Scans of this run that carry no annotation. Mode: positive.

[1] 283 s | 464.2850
331.191, 100%; 448.195, 95%; 149.028, 94%; 398.892, 94%; 168.138, 91%; 193.093, 89%; 129.067, 88%; 245.144, 86%; 184.133, 85%; 291.189, 85%; 430.249, 85%; 230.936, 83%; 259.146, 83%; 181.124, 82%

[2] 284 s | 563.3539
563.355, 100%; 561.346, 66%; 193.093, 58%; 123.076, 52%; 317.176, 47%; 364.221, 46%; 280.218, 44%; 337.107, 43%; 560.299, 43%; 93.071, 43%; 293.211, 40%; 461.221, 40%; 229.154, 40%; 510.807, 40%

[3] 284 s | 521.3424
521.342, 100%; 519.297, 58%; 179.067, 55%; 247.134, 50%; 224.141, 47%; 480.485, 45%; 123.079, 42%; 259.159, 42%; 502.283, 42%; 503.309, 42%; 199.151, 41%; 283.148, 41%; 363.205, 40%; 392.286, 40%

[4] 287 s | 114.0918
114.090, 100%; 100.552, 12%

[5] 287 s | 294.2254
171.144, 100%; 123.083, 47%; 140.069, 43%; 252.931, 39%; 179.142, 37%; 275.203, 37%; 250.949, 34%; 153.055, 34%; 226.945, 34%; 122.103, 32%; 177.125, 32%; 95.084, 28%; 76.022, 28%; 277.142, 22%

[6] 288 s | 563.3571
267.030, 100%; 152.117, 80%; 167.075, 75%; 531.312, 74%; 527.331, 72%; 143.114, 71%; 145.030, 70%; 275.166, 69%; 561.330, 68%; 371.140, 65%; 339.121, 64%; 427.165, 64%; 151.040, 60%; 344.221, 60%

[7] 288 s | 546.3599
546.367, 100%; 490.141, 79%; 223.089, 72%; 113.098, 72%; 509.379, 71%; 80.946, 61%; 175.115, 61%; 85.066, 60%; 211.096, 56%; 352.204, 56%; 456.210, 56%; 431.221, 54%; 493.311, 54%; 140.064, 51%

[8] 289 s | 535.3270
184.073, 100%; 518.330, 54%; 533.271, 45%; 341.123, 39%; 161.114, 38%; 222.967, 37%; 217.126, 36%; 533.312, 35%; 133.099, 34%; 535.328, 34%; 355.173, 33%; 330.902, 33%; 221.151, 32%; 361.189, 32%

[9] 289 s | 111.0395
98.513, 100%; 99.013, 64%; 108.520, 48%; 89.506, 43%; 111.036, 43%; 90.525, 39%; 100.528, 20%; 99.831, 17%; 105.707, 15%

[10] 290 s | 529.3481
529.345, 100%; 271.132, 33%; 153.092, 29%; 186.070, 29%; 125.058, 27%; 215.039, 26%; 333.177, 26%; 369.197, 26%; 389.982, 26%; 453.945, 25%; 477.282, 25%; 255.128, 24%; 527.266, 24%; 472.297, 24%

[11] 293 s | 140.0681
140.070, 100%; 120.984, 50%; 80.944, 35%; 84.956, 35%; 138.126, 34%

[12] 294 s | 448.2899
149.019, 100%; 125.096, 86%; 413.249, 78%; 227.132, 70%; 97.101, 67%; 133.068, 66%; 169.130, 66%; 445.787, 66%; 140.069, 62%; 208.143, 62%; 428.287, 59%; 245.139, 58%; 415.263, 58%; 307.152, 56%

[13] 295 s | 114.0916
114.091, 100%; 105.910, 9%

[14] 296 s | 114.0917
114.090, 100%; 114.071, 22%; 114.028, 9%; 114.124, 5%

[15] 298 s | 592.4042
245.140, 100%; 539.354, 71%; 171.103, 67%; 387.184, 53%; 540.349, 51%; 293.210, 49%; 439.266, 49%; 195.142, 48%; 341.094, 46%; 397.345, 45%; 228.130, 43%; 227.127, 42%; 363.224, 42%; 149.133, 42%

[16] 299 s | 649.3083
155.073, 100%; 649.315, 71%; 163.078, 45%; 185.119, 44%; 401.175, 42%; 335.241, 37%; 479.239, 37%; 317.285, 35%; 606.299, 35%; 197.138, 35%; 450.091, 35%; 242.110, 34%; 349.204, 34%; 405.246, 34%

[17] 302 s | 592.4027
439.268, 100%; 227.127, 90%; 440.280, 77%; 213.120, 70%; 95.090, 62%; 140.067, 62%; 461.260, 60%; 387.209, 57%; 590.291, 56%; 399.234, 54%; 277.210, 53%; 417.248, 52%; 125.096, 51%; 539.353, 51%

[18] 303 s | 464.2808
429.251, 100%; 245.139, 79%; 207.100, 56%; 107.089, 52%; 261.186, 52%; 151.081, 50%; 447.119, 47%; 184.103, 45%; 319.979, 45%; 95.082, 44%; 183.104, 44%; 129.087, 41%; 324.149, 40%; 130.074, 38%

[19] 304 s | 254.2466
227.128, 100%; 106.913, 58%; 219.172, 58%; 145.097, 49%; 135.119, 46%; 254.244, 46%; 247.091, 46%; 237.906, 43%; 173.140, 39%; 209.115, 38%; 236.104, 38%; 163.074, 35%; 129.090, 33%; 237.211, 33%

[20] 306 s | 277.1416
277.138, 100%; 257.093, 28%; 239.076, 26%; 135.117, 25%; 204.085, 24%; 230.100, 23%; 90.976, 22%; 95.086, 22%; 129.090, 22%; 209.076, 21%; 231.057, 19%; 261.140, 17%; 243.154, 14%; 260.191, 13%

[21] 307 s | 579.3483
340.030, 100%; 577.326, 95%; 245.160, 90%; 223.166, 86%; 438.793, 85%; 577.262, 78%; 384.228, 77%; 537.193, 77%; 250.181, 75%; 521.315, 75%; 213.117, 72%; 445.065, 72%; 576.325, 72%; 273.113, 71%

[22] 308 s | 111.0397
87.008, 100%; 97.031, 70%; 109.038, 68%; 82.024, 63%; 99.027, 62%; 88.034, 56%; 86.933, 38%; 99.011, 27%

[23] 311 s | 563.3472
561.333, 100%; 563.355, 60%; 343.219, 55%; 515.029, 55%; 427.267, 54%; 165.095, 54%; 173.098, 51%; 211.130, 51%; 386.144, 50%; 227.160, 48%; 353.197, 48%; 140.067, 46%; 479.335, 45%; 227.130, 44%

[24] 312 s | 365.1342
365.135, 100%; 206.926, 32%; 168.105, 29%; 275.196, 29%; 280.188, 26%; 233.101, 25%; 309.123, 25%; 344.026, 25%; 267.166, 24%; 363.311, 24%; 349.267, 24%; 348.255, 23%; 125.060, 21%; 363.171, 21%

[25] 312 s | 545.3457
249.160, 100%; 529.147, 99%; 185.961, 97%; 245.163, 90%; 492.371, 88%; 220.942, 83%; 495.335, 82%; 525.021, 81%; 159.084, 77%; 511.323, 77%; 193.159, 74%; 471.308, 72%; 252.157, 71%; 277.221, 71%

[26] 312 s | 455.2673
455.262, 100%; 439.113, 49%; 340.851, 43%; 111.004, 41%; 301.120, 38%; 295.072, 38%; 380.097, 38%; 223.116, 36%; 219.022, 36%; 453.285, 36%; 435.285, 34%; 109.098, 32%; 226.915, 32%; 285.178, 32%

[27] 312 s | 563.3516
563.354, 100%; 561.339, 98%; 459.310, 55%; 243.119, 53%; 527.200, 52%; 325.227, 52%; 167.068, 51%; 499.214, 51%; 211.174, 48%; 249.870, 48%; 225.119, 48%; 371.235, 48%; 387.231, 48%; 95.049, 47%

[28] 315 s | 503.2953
384.189, 100%; 420.315, 88%; 199.078, 79%; 419.121, 79%; 501.170, 79%; 457.076, 78%; 257.099, 73%; 403.144, 73%; 466.350, 70%; 287.240, 69%; 167.104, 64%; 295.188, 64%; 217.158, 62%; 289.136, 60%

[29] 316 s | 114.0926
114.093, 100%; 86.787, 37%; 80.528, 28%; 101.481, 22%

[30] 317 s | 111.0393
97.029, 100%; 99.011, 99%; 98.029, 68%; 88.017, 61%; 96.013, 59%; 91.027, 50%; 109.036, 48%; 100.032, 45%; 95.959, 39%; 87.000, 37%; 101.099, 22%; 97.058, 15%; 101.013, 15%; 104.133, 10%

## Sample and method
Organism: Homo sapiens
Instrument: maXis
Study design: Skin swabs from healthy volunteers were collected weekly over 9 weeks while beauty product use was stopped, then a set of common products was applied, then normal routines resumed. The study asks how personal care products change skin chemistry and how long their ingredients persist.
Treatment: personal products resumed
Material: skin swab, Arm
Method: C18 positive ESI, maXis Q-TOF
Time: week 8
Clinical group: healthy
Project: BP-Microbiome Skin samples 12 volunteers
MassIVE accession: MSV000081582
